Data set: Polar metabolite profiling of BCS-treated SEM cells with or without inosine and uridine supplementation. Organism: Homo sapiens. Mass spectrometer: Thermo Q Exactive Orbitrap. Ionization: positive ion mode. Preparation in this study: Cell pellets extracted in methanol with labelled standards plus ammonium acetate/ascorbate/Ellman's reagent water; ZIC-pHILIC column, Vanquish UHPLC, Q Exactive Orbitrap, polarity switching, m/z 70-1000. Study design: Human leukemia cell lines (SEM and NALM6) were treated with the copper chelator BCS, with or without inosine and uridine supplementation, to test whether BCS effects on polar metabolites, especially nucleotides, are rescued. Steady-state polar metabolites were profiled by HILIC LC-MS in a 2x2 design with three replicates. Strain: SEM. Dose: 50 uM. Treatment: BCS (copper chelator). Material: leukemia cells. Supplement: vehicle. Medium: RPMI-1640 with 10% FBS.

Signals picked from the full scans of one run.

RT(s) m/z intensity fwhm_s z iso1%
778 337.329 3.9e4 57 - -
778 186.149 3.8e4 54 - -
783 377.011 5.3e4 32 - -
783 621.066 5.0e4 6 - -
783 277.179 4.3e4 28 - -
784 339.055 1.8e5 20 - -
784 988.823 4.7e4 11 - -
784 429.288 4.2e4 12 - -
784 193.122 4.1e4 17 - -
784 706.510 3.9e4 10 - -
784 180.102 3.8e4 26 - -
786 240.050 5.2e4 12 - -
787 369.053 8.5e4 17 - -
787 250.051 5.1e4 64 - -
787 382.014 4.6e4 12 - -
787 705.793 4.3e4 8 - -
787 933.778 4.1e4 11 - -
788 347.072 5.4e5 17 1 16
788 246.181 3.9e5 24 1 15
788 188.176 3.4e5 145 - -
788 258.060 1.4e5 14 - -
788 194.045 1.4e5 13 - -
788 464.007 1.4e5 14 - -
788 212.055 1.2e5 13 - -
788 158.118 4.5e4 129 - -
789 304.066 8.2e5 13 1 12
789 276.071 2.7e5 12 - -
789 380.129 2.6e5 12 1 14
789 366.040 2.6e5 14 - -
789 555.146 2.1e5 13 1 23
789 286.055 2.1e5 13 - -
789 367.134 1.6e5 13 - -
789 425.139 1.0e5 12 - -
789 441.134 8.0e4 16 - -
789 385.072 4.8e4 8 - -
789 73.902 4.1e4 7 - -
789 138.105 4.1e4 41 - -
789 492.182 3.8e4 5 - -
790 779.517 9.0e4 14 - -
790 388.022 7.2e4 17 - -
790 485.990 4.3e4 8 - -
792 993.305 6.2e4 49 - -
793 714.809 1.9e5 10 - -
793 118.090 4.2e4 8 - -
793 429.288 4.1e4 35 - -
794 659.823 8.7e4 5 - -
794 617.695 6.7e4 11 - -
795 659.901 5.6e4 13 - -
798 419.081 9.4e4 66 - -
799 714.391 6.0e4 31 - -
799 75.100 3.9e4 51 - -
800 659.747 6.1e4 22 - -
800 706.510 3.8e4 13 - -
801 857.368 4.7e4 13 - -
803 714.558 1.5e5 30 - -
803 481.082 4.6e4 22 - -
803 459.074 4.6e4 69 - -
804 348.055 3.9e4 16 - -
805 129.102 1.0e5 31 - -
805 828.756 6.6e4 60 - -
805 169.095 5.3e4 21 - -
806 154.130 5.9e4 22 - -
806 779.881 5.2e4 7 - -
807 714.474 1.3e5 22 - -
807 779.517 8.0e4 12 - -
809 110.071 1.9e5 117 - -
809 177.109 1.1e5 23 - -
809 199.091 8.0e4 19 - -
809 84.081 7.5e4 27 - -
809 779.336 6.0e4 10 - -
809 827.754 5.0e4 8 - -
809 191.077 4.1e4 19 - -
809 261.121 4.1e4 22 - -
810 714.892 1.3e5 28 - -
810 90.095 1.3e5 21 - -
810 157.074 4.3e4 103 - -
810 614.482 4.1e4 93 - -
811 154.124 2.2e5 21 - -
811 714.641 1.7e5 11 3 87
811 659.824 6.5e4 13 - -
811 857.469 4.3e4 17 - -
812 118.079 5.3e5 115 - -
812 164.085 2.3e5 114 - -
812 136.100 1.2e5 21 - -
812 164.091 8.5e4 120 - -
812 779.700 8.3e4 18 - -
813 221.003 4.0e4 42 - -
815 714.725 1.7e5 23 - -
816 621.693 1.1e5 72 - -
816 659.902 6.9e4 15 - -
816 779.427 6.7e4 15 - -
817 157.080 2.7e5 114 - -
817 250.177 4.7e4 39 - -
817 706.511 4.3e4 8 - -
818 709.933 3.9e5 185 - -
818 779.791 5.4e4 25 - -
819 266.172 5.6e4 88 - -
823 621.067 8.0e4 16 - -
824 371.021 2.3e5 17 1 16
824 401.032 5.5e4 19 - -
825 366.066 4.9e5 17 1 16
825 349.039 1.5e5 19 - -
827 828.089 1.5e5 19 - -
827 137.096 4.0e4 41 - -
828 281.029 6.6e4 19 - -
828 393.003 6.6e4 22 - -
828 994.107 6.3e4 18 - -
828 715.059 5.6e4 17 - -
828 386.995 4.6e4 13 - -
828 240.142 3.8e4 18 - -
829 710.220 2.9e5 48 - -
829 827.921 1.3e5 17 - -
829 706.367 7.0e4 16 - -
829 185.118 6.9e4 12 - -
829 560.109 6.3e4 26 - -
829 100.039 4.1e4 14 - -
830 712.076 6.2e4 12 - -
830 383.217 5.2e4 37 - -
830 227.175 4.2e4 22 - -
832 270.148 1.9e5 98 - -
832 119.085 1.8e5 25 - -
832 766.698 1.1e5 10 - -
832 712.005 7.4e4 12 - -
832 193.143 4.1e4 127 - -
833 158.092 4.6e5 8 - -
833 710.076 4.2e5 183 - -
833 175.107 1.6e5 29 - -
833 75.075 7.3e4 8 - -
833 618.323 6.4e4 43 - -
833 712.147 5.5e4 11 - -
833 139.018 4.2e4 51 - -
834 70.065 2.6e5 10 - -
834 621.192 1.8e5 28 - -
834 828.423 1.2e5 76 - -
834 827.753 1.1e5 12 - -
834 665.464 4.8e4 51 - -
834 88.022 4.4e4 88 - -
834 189.179 4.3e4 70 - -
835 175.131 1.1e5 32 - -
836 709.790 3.5e5 41 - -
836 779.608 9.8e4 20 - -
836 175.102 6.8e4 28 - -
836 118.090 4.5e4 41 - -
836 240.152 4.2e4 42 - -
837 175.127 4.5e5 30 - -
837 175.058 3.2e5 20 - -
837 177.123 2.2e5 29 - -
837 828.255 1.6e5 18 - -
837 157.108 1.4e5 26 - -
837 993.906 9.2e4 26 - -
837 186.134 6.5e4 30 - -
837 112.076 4.2e4 11 - -
837 120.102 4.1e4 46 - -
839 175.111 5.0e5 28 - -
839 175.111 4.3e5 17 - -
839 184.130 3.3e5 30 - -
839 710.363 2.3e5 13 - -
839 185.118 1.5e5 16 - -
839 185.059 9.8e4 13 - -
839 706.081 8.4e4 16 - -
839 712.362 7.1e4 8 - -
839 73.063 6.8e4 32 - -
839 87.079 5.3e4 26 - -
839 256.227 3.9e4 248 - -
840 197.101 4.6e5 24 - -
840 621.317 2.3e5 32 2 39
840 75.075 1.1e5 7 - -
840 187.131 1.0e5 30 - -
840 185.193 9.4e4 23 - -
840 247.088 5.7e4 54 - -
840 238.115 5.1e4 20 - -
840 752.512 4.3e4 95 - -
841 158.092 7.4e5 26 1 7
841 130.097 5.2e5 32 - -
841 70.065 3.6e5 24 - -
841 207.109 1.5e5 25 - -
841 828.589 9.4e4 44 - -
841 122.084 6.7e4 20 - -
841 74.024 6.6e4 31 - -
841 317.049 5.8e4 26 - -
842 157.170 1.4e5 123 - -
842 253.096 1.1e5 30 - -
842 219.109 6.3e4 23 - -
842 386.206 5.0e4 25 - -
842 256.263 3.8e4 29 - -
843 175.125 3.2e5 28 - -
843 138.105 1.7e5 35 - -
843 709.647 1.3e5 16 1 66
843 229.091 6.3e4 20 - -
843 705.938 6.2e4 23 - -
843 705.792 5.2e4 14 - -
845 621.568 2.2e5 7 - -
845 219.083 1.9e5 22 - -
845 167.104 1.6e5 30 - -
845 75.075 1.2e5 20 - -
845 179.090 6.4e4 28 - -
845 213.075 4.1e4 16 - -
846 175.179 2.2e5 18 - -
846 175.129 2.2e5 26 - -
846 185.119 1.9e5 23 - -
846 185.139 7.4e4 14 - -
846 827.754 3.9e4 7 - -
847 621.442 2.4e5 95 - -
847 175.060 1.6e5 16 - -
847 185.136 1.6e5 12 - -
847 993.305 6.6e4 12 - -
847 295.068 4.7e4 31 - -
847 93.021 4.7e4 46 - -
847 328.109 4.5e4 169 - -
847 131.129 4.2e4 20 - -
847 614.481 3.9e4 19 - -
848 710.506 1.2e5 33 - -
848 993.505 1.0e5 11 - -
848 993.705 9.9e4 8 - -
848 185.061 8.2e4 12 - -
848 175.104 7.4e4 23 - -
848 96.044 4.5e4 7 - -
849 714.809 8.6e4 20 - -
849 714.891 5.7e4 8 - -
849 175.095 5.1e4 25 - -
849 396.198 5.0e4 7 - -
849 118.065 4.9e4 30 - -
849 714.975 4.7e4 6 - -
851 175.134 8.4e4 29 - -
851 384.295 4.9e4 77 - -
851 443.304 4.5e4 23 - -
851 221.003 4.3e4 96 - -
852 175.136 5.7e4 23 - -
852 185.142 3.9e4 14 - -
853 621.066 1.1e5 16 - -
854 367.093 6.1e4 123 - -
855 711.863 5.6e4 14 - -
857 185.136 1.2e5 14 - -
858 175.057 1.5e5 14 - -
858 712.077 7.5e4 10 - -
858 191.164 4.5e4 22 - -
859 577.413 4.3e4 43 - -
860 185.120 9.2e4 13 - -
860 175.182 7.5e4 22 - -
860 712.150 6.5e4 16 - -
861 993.505 6.5e4 18 - -
863 531.059 4.4e4 37 - -
865 526.104 7.1e4 45 - -
865 396.915 5.9e4 194 - -
866 189.135 1.9e5 30 - -
867 118.090 3.9e4 7 - -
869 705.937 4.7e4 15 - -
869 255.008 4.1e4 38 - -
870 175.113 1.6e5 16 - -
871 712.219 9.5e4 28 - -
872 175.058 6.2e4 18 - -
875 119.085 1.9e5 15 - -
876 621.818 6.9e4 10 - -
876 714.643 4.3e4 7 - -
883 391.960 4.5e4 183 - -
886 714.726 6.6e4 12 - -
891 714.642 5.3e4 28 - -
891 118.090 3.8e4 84 - -
892 766.622 4.0e4 8 - -
894 766.698 5.1e4 41 - -
894 712.149 4.1e4 15 - -
895 712.077 8.9e4 8 - -
895 827.754 6.1e4 12 - -
897 119.085 1.9e5 11 - -
898 712.006 5.4e4 19 - -
900 160.076 8.2e4 85 - -
901 712.362 5.9e4 33 - -
903 147.076 1.1e5 137 - -
904 434.956 1.5e5 19 1 17
904 618.323 8.6e4 10 - -
905 430.000 2.5e5 22 1 18
905 119.085 1.9e5 27 - -
905 706.367 5.5e4 19 - -
906 450.930 1.3e5 18 - -
906 710.792 4.4e4 8 - -
909 456.937 9.8e4 21 - -
911 706.224 5.2e4 12 - -
911 710.649 5.2e4 92 - -
911 554.905 4.5e4 19 - -
915 158.081 4.8e4 311 - -
916 712.006 6.8e4 15 - -
917 993.305 5.4e4 69 - -
918 278.211 4.0e4 127 - -
921 617.696 4.3e4 10 - -
922 262.050 6.0e4 106 - -
927 711.934 7.0e4 17 - -
927 230.027 5.5e4 133 - -
928 705.938 4.8e4 11 - -
928 310.310 3.8e4 115 - -
929 166.071 4.9e4 140 - -
929 133.097 4.4e4 167 - -
932 116.045 7.0e4 58 - -
932 134.056 6.3e4 51 - -
934 706.224 5.1e4 28 - -
934 109.101 4.1e4 115 - -
938 617.947 9.9e4 11 - -
938 206.113 4.4e4 35 - -
938 993.907 4.2e4 34 - -
940 256.263 4.1e4 144 - -
942 798.997 8.4e4 27 1 32
942 714.642 3.9e4 7 - -
944 827.754 5.8e4 35 - -
949 714.727 3.9e4 12 - -
949 705.937 3.9e4 13 - -
954 119.086 2.0e5 44 - -
960 233.077 3.9e4 148 - -
965 617.822 8.5e4 15 - -
968 993.706 4.5e4 45 - -
970 621.818 6.6e4 18 - -
971 256.983 5.4e4 116 - -
976 176.103 4.1e5 41 - -
976 162.087 5.4e4 56 - -
976 223.096 4.0e4 100 - -
978 322.910 4.7e4 230 - -
978 400.887 4.7e4 179 - -
979 706.224 6.6e4 16 - -
979 993.505 4.0e4 35 - -
982 705.938 6.0e4 26 - -
982 712.362 5.5e4 22 - -
983 244.023 4.1e4 157 - -
984 618.322 5.6e4 61 - -
988 232.093 4.9e4 129 - -
988 827.754 4.7e4 22 - -
990 621.819 4.1e4 12 - -
992 711.933 5.7e4 13 - -
993 224.979 5.9e4 185 - -
994 145.061 3.9e4 82 - -
995 164.103 6.4e5 54 1 6
998 261.121 6.5e4 132 - -
998 304.899 4.4e4 219 - -
998 311.944 3.9e4 135 - -
1001 274.994 4.4e4 156 - -
1002 180.894 7.0e4 196 - -
1002 712.362 4.8e4 20 - -
1004 375.937 6.4e4 103 - -
1005 163.071 5.5e5 32 - -
1007 618.323 4.3e4 28 - -
1015 351.937 7.5e4 114 - -
1017 452.880 4.8e4 83 - -
1029 135.077 4.3e4 43 - -
1037 119.086 1.9e5 7 1 11
1043 119.086 1.9e5 5 - -
